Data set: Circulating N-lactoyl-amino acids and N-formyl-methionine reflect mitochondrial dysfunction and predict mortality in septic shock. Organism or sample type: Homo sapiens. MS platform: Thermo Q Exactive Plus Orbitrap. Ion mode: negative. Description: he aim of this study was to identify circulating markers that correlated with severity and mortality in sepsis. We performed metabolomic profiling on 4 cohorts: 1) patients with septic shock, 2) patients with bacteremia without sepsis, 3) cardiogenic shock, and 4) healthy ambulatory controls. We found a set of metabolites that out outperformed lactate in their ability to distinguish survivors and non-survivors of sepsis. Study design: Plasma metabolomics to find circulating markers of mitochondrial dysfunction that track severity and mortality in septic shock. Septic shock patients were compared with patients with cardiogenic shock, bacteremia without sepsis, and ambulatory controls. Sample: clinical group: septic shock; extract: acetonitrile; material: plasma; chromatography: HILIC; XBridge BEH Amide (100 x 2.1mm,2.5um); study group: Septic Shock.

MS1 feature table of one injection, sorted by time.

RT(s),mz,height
394,180.943,1.2e5
394,90.019,8.3e4
394,122.025,7.5e4
394,174.013,6.3e4
394,276.847,6.1e4
394,433.002,5.8e4
394,464.872,5.4e4
394,99.926,5.2e4
394,98.949,4.2e4
394,158.935,3.7e4
394,454.984,3.6e4
394,210.972,3.5e4
394,92.975,3.2e4
395,306.910,1.4e5
395,117.929,1.2e5
395,240.871,9.0e4
395,238.870,7.4e4
395,224.906,6.9e4
395,234.872,6.1e4
395,237.871,5.7e4
395,123.902,5.6e4
395,227.104,5.6e4
395,272.883,4.8e4
395,506.882,4.5e4
395,298.922,4.1e4
395,236.871,3.8e4
395,242.873,3.7e4
395,494.877,3.5e4
395,192.911,3.5e4
395,530.844,3.1e4
396,94.981,6.9e5
396,194.906,6.6e5
396,322.941,2.0e5
396,388.913,1.1e5
396,195.906,1.1e5
396,167.021,9.8e4
396,404.944,8.0e4
396,183.016,4.8e4
396,264.899,3.1e4
397,195.051,4.7e5
397,286.974,2.6e5
397,114.980,5.5e4
397,147.041,4.8e4
397,199.007,3.1e4
399,85.030,3.3e5
399,373.010,2.4e5
399,190.018,9.9e4
400,347.003,7.4e5
400,112.937,2.7e5
400,149.009,2.5e5
400,143.108,7.2e4
401,348.999,3.3e5
401,935.194,2.9e5
402,159.114,9.2e5
402,187.072,8.3e5
402,143.082,6.7e5
402,203.104,5.2e5
402,293.809,4.9e5
402,114.056,3.9e5
402,86.025,3.5e5
402,88.039,3.1e5
402,73.023,2.7e5
402,87.032,2.0e5
402,255.233,2.0e5
402,215.010,1.7e5
402,201.088,1.3e5
402,185.093,1.2e5
402,129.067,1.0e5
403,505.040,7.2e5
403,681.050,6.3e5
403,288.396,5.3e5
403,82.259,4.5e5
403,215.068,4.1e5
403,157.098,4.0e5
403,77.298,3.9e5
403,369.061,3.9e5
403,168.006,3.8e5
403,166.510,2.8e5
403,169.977,2.8e5
403,973.139,1.9e5
403,100.041,1.6e5
403,203.068,1.6e5
403,74.025,1.0e5
403,227.087,1.0e5
403,120.038,9.7e4
404,292.101,3.5e5
404,426.998,2.2e5
404,743.051,1.6e5
404,152.047,6.4e4
407,391.009,2.5e5
407,397.079,2.2e5
407,348.105,2.1e5
407,141.011,1.1e5
407,403.100,1.0e5
407,636.086,8.5e4
407,283.265,6.8e4
407,957.175,6.1e4
407,919.228,5.8e4
408,83.025,8.8e5
408,205.035,3.7e5
